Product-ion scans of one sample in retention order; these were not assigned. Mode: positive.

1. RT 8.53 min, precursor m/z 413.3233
mz,intensity
82.9530,5
86.0936,5
95.0852,7
107.0823,7
109.0993,6
114.0926,5
118.0846,7
135.0811,7
135.1144,10
136.1483,7
142.1223,6
147.0821,5
163.1084,5
172.1279,6
184.0767,12
191.1038,5
231.1754,5
233.1593,6
235.2004,7
253.1983,7
283.2278,7
298.2758,5
319.2723,6
331.9514,8
333.2964,6
363.2749,5
410.7455,7
413.3236,100

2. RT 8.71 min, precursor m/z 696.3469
mz,intensity
118.0846,5
139.0817,5
165.1156,9
166.1223,5
184.0720,10
185.0818,4
191.1010,4
226.2244,4
271.2406,5
308.1646,5
394.0922,5
406.3059,4
407.2801,4
525.1777,9
581.2410,54
582.2404,25
637.3043,68
638.3101,34
639.3148,5
659.2873,100
659.3585,8
659.3864,4
659.4389,4
660.2901,9
677.2972,9
693.3267,4

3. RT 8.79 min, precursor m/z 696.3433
mz,intensity
184.0755,9
311.2957,4
337.0251,6
525.1811,9
581.2420,69
582.2441,18
637.3046,50
638.3118,15
659.2865,100
659.3604,5
660.2909,9
677.3013,5

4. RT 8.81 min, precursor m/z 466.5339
mz,intensity
85.0610,6
91.0573,8
121.1085,9
125.0692,7
133.0901,10
167.1057,5
184.0718,7
189.0894,7
211.1988,5
213.1474,7
217.1653,6
219.2236,7
227.1553,5
231.1392,9
239.9155,5
242.2871,8
254.2750,5
260.0574,6
267.2257,8
280.1719,5
312.2751,5
353.2970,5
366.2895,6
397.3369,6
421.3644,5
423.4438,7
450.5122,6
466.5349,100

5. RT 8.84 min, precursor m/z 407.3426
mz,intensity
81.0684,6
86.0945,6
89.0559,6
106.0686,7
121.1042,5
124.0864,6
125.0915,5
132.1014,7
137.1197,7
149.1288,6
169.0981,6
170.0688,6
182.0872,11
184.0715,26
184.1124,10
185.0695,6
191.1425,7
206.1595,7
209.1126,6
225.1615,6
237.1129,5
264.2670,10
264.3255,5
361.2777,6
362.2796,5
362.3174,6
405.3299,7
407.3405,100

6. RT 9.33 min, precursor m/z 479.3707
mz,intensity
83.0835,18
85.0225,17
88.0514,28
95.0824,16
97.0991,16
99.1153,16
103.0805,20
111.1185,17
116.0523,15
122.8561,16
128.1491,20
134.0804,17
230.2465,27
233.9918,17
254.2825,54
257.1167,16
258.2786,100
264.2705,16
282.3129,20
289.3053,17
333.2785,16
351.1408,19
419.3459,31
420.3471,30
447.3914,16
459.3309,19
464.5176,17
479.3704,42

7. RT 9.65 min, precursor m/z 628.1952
mz,intensity
118.0862,14
207.0347,18
223.0628,78
224.0659,18
225.0484,18
226.0426,13
267.0002,18
277.2091,13
281.0517,31
282.0599,14
285.0104,36
286.3145,12
297.0826,16
298.0955,12
299.0614,51
300.0611,26
301.0654,17
341.0161,16
355.0705,100
356.0709,37
357.0706,25
359.0245,12
361.0196,16
371.1045,30
372.1039,28
373.0870,13
429.0824,12
508.5435,12

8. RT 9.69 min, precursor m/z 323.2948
mz,intensity
79.0558,19
94.0636,14
95.0843,18
99.0460,14
105.0719,13
109.0994,18
111.0808,19
111.1185,18
120.0869,15
129.0667,12
145.1050,17
155.1057,12
180.1155,13
186.2249,11
187.1130,12
189.0923,18
193.1152,14
199.1196,12
221.1617,12
236.1710,15
237.1098,13
256.2632,100
274.2381,12
282.9338,13
285.1482,12
321.2362,26
321.2838,33
323.2917,13

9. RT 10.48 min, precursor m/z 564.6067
mz,intensity
81.0342,15
101.0700,15
102.0717,16
111.1016,14
120.0815,15
137.1031,14
144.0792,16
217.1241,14
219.0998,14
219.2175,15
227.1820,15
240.2707,24
254.2857,19
264.2647,19
282.2762,24
295.2281,15
309.3306,18
310.3048,28
399.3400,14
425.4022,23
492.5450,25
510.5577,38
519.4226,18
520.5697,16
522.5626,21
523.5826,14
562.5903,16
564.6077,100

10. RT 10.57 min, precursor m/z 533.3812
mz,intensity
80.0460,27
125.1315,22
131.0365,20
132.1013,22
152.0559,22
163.1517,23
179.1803,22
231.1121,21
247.2025,21
251.0428,20
256.2723,20
264.2681,100
268.3017,37
282.2780,40
284.2914,41
304.2343,32
336.2900,21
340.3851,19
413.3888,23
431.2597,20
473.3553,43
473.3969,44
475.4177,40
490.4061,19
513.5054,20
531.4469,22
531.5282,27
533.3773,27

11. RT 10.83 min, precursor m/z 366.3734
mz,intensity
79.0548,62
83.0834,59
95.0900,53
97.0980,54
106.0807,54
107.0906,89
111.1187,59
114.0904,86
117.1124,59
121.0998,98
122.1046,100
124.0840,87
126.1228,52
127.0778,65
135.0880,71
139.1131,67
151.1153,59
163.1474,100
165.1660,55
180.1899,62
248.8771,53
252.2407,54
296.2972,53
310.1602,59
324.3262,95
325.3280,59
331.2960,53
349.3531,79

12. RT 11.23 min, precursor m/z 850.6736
mz,intensity
124.0862,9
164.0107,11
166.0613,11
175.1346,10
184.0714,47
185.0789,9
211.0598,8
258.1116,10
299.3028,9
312.2956,10
313.2659,10
353.7412,10
372.1097,10
421.2702,8
454.4608,8
471.3836,10
478.5532,10
482.5279,16
483.5213,8
522.5972,16
523.6039,10
524.5678,10
553.4969,8
569.4498,10
783.5697,9
846.7259,9
848.6419,15
850.6798,100

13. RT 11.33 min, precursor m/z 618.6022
mz,intensity
133.0649,14
141.0934,12
164.1204,14
177.1134,13
252.2693,16
259.1734,12
264.2729,22
275.1241,11
282.1284,11
307.3123,27
308.2937,59
309.2947,23
321.2574,16
325.3208,37
335.3398,33
336.3237,100
337.3307,20
337.3734,12
353.3460,18
419.3999,15
449.3906,12
558.0434,13
615.5406,18
615.5917,11
615.7457,16
616.5104,16
616.5766,16
618.5949,62

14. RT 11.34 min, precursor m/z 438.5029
mz,intensity
119.0867,9
124.0849,13
139.1190,9
151.1134,8
176.0750,10
179.1772,14
186.2191,9
189.0645,8
193.1949,9
212.2368,10
217.1122,8
226.2630,8
239.1737,9
242.2811,9
243.1434,11
255.2073,8
259.8903,9
273.2245,9
322.2195,10
352.4002,8
364.3892,9
393.2260,11
396.4329,9
406.4176,11
420.3279,9
436.3885,12
436.4923,9
438.5036,100

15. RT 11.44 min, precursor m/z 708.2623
mz,intensity
184.0757,10
433.1168,8
651.2087,6
667.2370,100
668.2383,38
669.2339,48
670.2375,19
685.2493,12
708.2618,10

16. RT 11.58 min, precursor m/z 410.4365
mz,intensity
81.0666,52
85.0648,73
86.0945,52
101.0602,55
121.0342,52
123.1141,65
125.1294,63
130.0643,67
132.0968,52
145.1073,52
149.1313,75
150.0284,65
184.0747,66
215.2491,69
217.2036,60
224.2379,69
225.0751,58
252.2756,100
254.2924,70
267.2942,72
275.1969,57
284.2929,74
285.2911,67
286.2955,64
295.1876,58
312.1945,61
336.1335,55
393.0773,61

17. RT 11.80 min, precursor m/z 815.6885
mz,intensity
184.0735,100
264.2672,17
282.2797,5
370.3685,4
616.5998,10
617.6038,6
634.6107,7
635.6072,5
656.6087,5
796.6652,5
813.6912,6

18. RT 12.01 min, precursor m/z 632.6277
mz,intensity
94.0700,18
101.0700,16
121.0602,14
121.0996,14
158.9338,14
199.0015,14
232.1101,13
245.1220,13
250.2526,24
251.1590,14
264.2684,100
265.2725,26
266.2810,13
268.2597,15
268.3080,14
282.2793,16
283.7196,13
319.2188,23
368.4227,12
376.3206,12
449.3733,13
482.5362,15
501.3213,12
556.4615,14
575.5571,13
613.5521,13
613.5923,13
630.6765,14

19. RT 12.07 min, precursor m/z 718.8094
mz,intensity
121.0971,19
130.1546,15
137.0958,15
159.1515,15
176.1168,15
184.0744,100
186.1427,18
207.1216,21
225.1754,15
253.1247,18
271.1251,16
350.2683,15
389.3286,20
418.3568,16
421.2567,24
438.5246,19
455.5113,16
509.5874,17
510.5583,19
577.5155,16
589.5743,16
605.5511,22
606.5457,25
657.5115,21
716.6124,26
716.6976,16
716.7972,29
718.8132,45

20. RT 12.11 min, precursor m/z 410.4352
mz,intensity
81.0826,22
85.1032,15
93.0657,17
109.1014,15
111.1059,17
112.1181,18
124.1129,17
132.1036,17
138.1059,16
158.1517,32
163.1161,16
167.0929,15
186.2194,18
195.0952,17
198.0830,15
219.2118,16
229.2362,15
242.2533,17
242.2798,15
264.2754,15
268.2971,17
277.2747,17
309.0902,19
317.2723,16
342.2064,22
342.2616,16
408.8693,20
410.4377,100

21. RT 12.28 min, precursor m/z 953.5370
mz,intensity
132.1032,25
139.0673,18
149.0627,16
177.1076,13
205.1298,13
249.1809,15
268.1177,16
287.1884,23
291.2246,15
364.1915,17
415.1744,21
473.2492,14
528.3161,16
559.5267,17
563.2220,100
563.3134,15
564.2237,35
564.3141,15
617.5012,16
619.2831,53
620.2833,27
621.3105,15
675.3473,32
676.3495,24
711.2969,17
731.4130,50
732.4184,20
879.7590,17

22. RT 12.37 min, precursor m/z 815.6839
mz,intensity
184.0731,100
185.0769,9
252.2686,5
264.2686,22
265.2731,8
282.2796,7
522.5990,4
604.6044,6
616.6049,13
617.6012,6
618.6104,6
634.6143,15
635.6176,10
796.6633,8
797.6686,5
815.6958,5

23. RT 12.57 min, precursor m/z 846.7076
mz,intensity
124.0912,14
140.0616,12
184.0733,100
185.0744,19
220.1201,12
254.2791,11
283.9990,11
307.2698,15
318.3170,14
386.2353,12
427.3896,12
446.2165,11
475.2826,11
480.5175,26
481.5086,18
482.5311,30
577.5358,17
607.6460,11
619.2650,14
666.6437,29
667.6432,26
684.6472,60
685.6609,22
686.6629,19
755.4890,12
782.5729,12
843.7737,12
844.8252,17

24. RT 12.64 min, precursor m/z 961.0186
mz,intensity
197.0880,6
209.1956,5
241.0404,6
252.2059,4
305.1291,4
307.7040,5
313.0269,4
333.1256,6
363.2482,4
378.8698,5
380.3338,5
387.2928,6
396.3385,6
424.4502,5
430.2690,6
454.9612,7
480.5143,100
481.5128,29
482.5260,28
482.5761,5
483.5280,8
484.5321,6
524.6591,5
536.5824,5
612.2282,5
774.6295,5
958.6883,5
958.8624,4

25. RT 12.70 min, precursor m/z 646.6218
mz,intensity
105.0762,11
121.0125,9
125.1362,10
147.9105,9
166.0891,9
169.1242,12
171.0192,12
211.2080,9
223.0937,9
252.2746,25
264.2702,100
265.2511,10
279.2318,10
281.2683,10
282.2820,23
283.2917,11
292.3000,9
296.2648,9
357.2844,11
363.2456,9
373.3470,9
381.3010,11
537.5839,9
585.4811,11
587.5375,12
601.5307,11
628.6208,14
643.6692,16

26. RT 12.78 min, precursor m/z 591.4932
mz,intensity
67.9707,11
95.0861,9
101.0660,9
124.0817,9
236.2425,10
241.1946,10
249.7275,9
252.2635,29
264.2691,100
264.3088,11
265.2712,29
271.3320,10
282.2769,31
296.3287,9
299.2685,9
308.2917,11
309.1666,9
312.3273,13
327.1589,10
365.4221,10
533.3766,17
546.5632,9
576.5652,9
577.5738,12
589.4333,16
589.5182,10
589.5854,9
591.4886,24

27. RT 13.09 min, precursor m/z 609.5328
mz,intensity
83.0853,13
109.1014,14
184.0745,18
237.1122,13
265.2763,19
266.2886,17
268.2958,14
273.1396,14
281.2910,20
286.2972,18
304.1095,17
320.2677,18
353.1774,13
393.3765,15
479.4153,16
482.5292,18
492.5569,17
493.3470,16
506.5605,17
520.4938,16
520.5925,16
522.5719,16
549.5439,13
570.3761,13
606.4585,15
606.5696,21
607.5276,21
609.5340,100

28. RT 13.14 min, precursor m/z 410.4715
mz,intensity
93.0768,14
106.0640,13
121.0620,12
124.0881,11
130.0639,12
130.1568,10
134.0591,11
148.0836,10
156.1514,13
163.0976,14
173.0935,9
184.0744,25
185.0786,11
189.1105,22
230.1450,11
235.1324,14
242.0715,11
264.2729,19
265.2752,9
289.2296,11
292.3039,14
312.1859,9
341.2238,11
349.2741,9
351.2211,9
354.2376,10
360.2942,10
410.4696,100

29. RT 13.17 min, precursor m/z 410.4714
mz,intensity
100.0732,11
101.0720,11
107.0451,9
113.1052,9
121.0952,10
125.0024,13
145.0806,12
147.0458,9
153.0181,13
154.0945,9
165.1181,11
184.0735,26
185.0789,9
185.8911,13
186.0456,10
199.1136,12
214.2514,11
231.1774,11
250.1330,10
295.1528,10
297.1608,12
299.1860,10
302.1364,11
309.2296,9
341.2322,9
354.1815,9
376.2549,11
410.4704,100

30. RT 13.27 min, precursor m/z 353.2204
mz,intensity
108.0490,5
124.0852,22
131.0636,5
148.0867,67
149.0790,9
149.0947,6
151.9453,5
160.0886,5
172.0883,8
173.0740,7
184.0904,6
186.0943,5
186.9964,5
187.0963,5
190.8453,5
196.9819,5
213.1251,6
214.1000,5
216.1175,6
228.2828,5
229.1455,6
230.1400,100
230.1757,7
231.1231,17
231.1464,19
254.1388,9
309.9009,5
319.0588,6

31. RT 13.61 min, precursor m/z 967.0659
mz,intensity
85.1004,13
207.0477,11
209.9870,11
224.9323,10
226.0060,10
248.9053,12
268.8786,11
311.0710,11
312.9002,11
342.8608,10
363.0208,13
440.9684,11
557.8502,17
689.8551,15
731.9375,10
741.1191,12
766.2484,13
776.6556,12
787.3448,11
840.8495,14
867.6552,11
920.8989,10
922.0132,100
923.0109,30
923.9840,11
924.0305,11
944.0250,13
960.4209,14

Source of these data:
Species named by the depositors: Pseudomonas aeruginosa group
MS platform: maXis
Sample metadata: setting: pH 6.5; material: sputum culture in artificial CF medium
Dataset: WinCF pH Experiments
